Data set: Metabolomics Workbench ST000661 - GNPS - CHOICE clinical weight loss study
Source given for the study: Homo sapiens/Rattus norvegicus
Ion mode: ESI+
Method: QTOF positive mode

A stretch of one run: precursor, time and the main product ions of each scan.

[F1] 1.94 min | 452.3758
[
59.0667(64)
85.0418(57)
127.1111(47)
165.0356(53)
258.2789(67)
279.2286(69)
287.2538(105)
417.3321(211)
435.1500(130)
435.1725(65)
435.1853(130)
452.3715(1000)
]

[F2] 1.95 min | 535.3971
[
104.1058(156)
148.9897(31)
255.1548(91)
255.1678(62)
330.3055(23)
339.2497(47)
346.0097(48)
419.1510(79)
431.3345(107)
433.1566(241)
450.1503(55)
475.1891(112)
475.2076(28)
475.2636(84)
476.2657(372)
476.2838(84)
476.3066(84)
492.3457(114)
517.3755(131)
535.3917(1000)
]

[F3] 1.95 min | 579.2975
[
59.0620(52)
59.0694(222)
355.2105(45)
385.2256(46)
391.0143(140)
465.1826(306)
519.2313(54)
579.2951(1000)
]

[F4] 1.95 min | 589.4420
[
195.0316(19)
201.0494(86)
219.0523(10)
339.2503(37)
395.0601(40)
395.0822(121)
473.1250(29)
589.4458(1000)
]

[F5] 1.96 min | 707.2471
[
217.0171(100)
324.9090(57)
427.0112(514)
445.0206(73)
457.1525(952)
513.2166(506)
707.2497(1000)
]

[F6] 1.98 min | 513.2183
[
125.0034(45)
184.0733(273)
232.9811(130)
319.1953(81)
327.2896(53)
457.1505(1000)
510.3518(68)
513.2189(800)
]

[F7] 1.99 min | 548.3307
[
86.0971(46)
104.1078(402)
125.0006(45)
162.9483(71)
184.0733(743)
258.1095(47)
433.2057(61)
489.2415(1000)
492.2771(174)
530.3561(296)
]

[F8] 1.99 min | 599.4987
[
59.0627(73)
104.1109(56)
184.0742(77)
319.1946(1000)
337.2055(151)
459.2556(51)
492.3407(42)
510.3673(43)
526.2847(115)
529.3351(84)
]

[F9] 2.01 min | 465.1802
[
112.9993(97)
113.0187(48)
117.0088(99)
147.0165(37)
158.9633(57)
165.0342(137)
195.0374(364)
213.0518(441)
259.0139(912)
448.3519(129)
465.1784(1000)
]

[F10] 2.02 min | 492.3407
[
165.0284(60)
183.0438(84)
229.0025(218)
229.0175(53)
230.0126(47)
319.1990(55)
433.2727(89)
435.1681(178)
436.1623(125)
436.1822(214)
492.3450(1000)
]

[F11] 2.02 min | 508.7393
[
104.1078(1000)
184.0721(204)
184.0826(312)
491.3751(85)
]

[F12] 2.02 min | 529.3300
[
86.1021(29)
104.1084(113)
162.9454(46)
163.0168(19)
236.9839(20)
240.1042(5)
242.9091(10)
309.2065(6)
316.9514(23)
357.1851(25)
445.1960(78)
445.2194(14)
473.1256(14)
489.2292(36)
492.2806(79)
492.3444(106)
492.3777(7)
499.8022(70)
527.6614(45)
529.3317(1000)
]
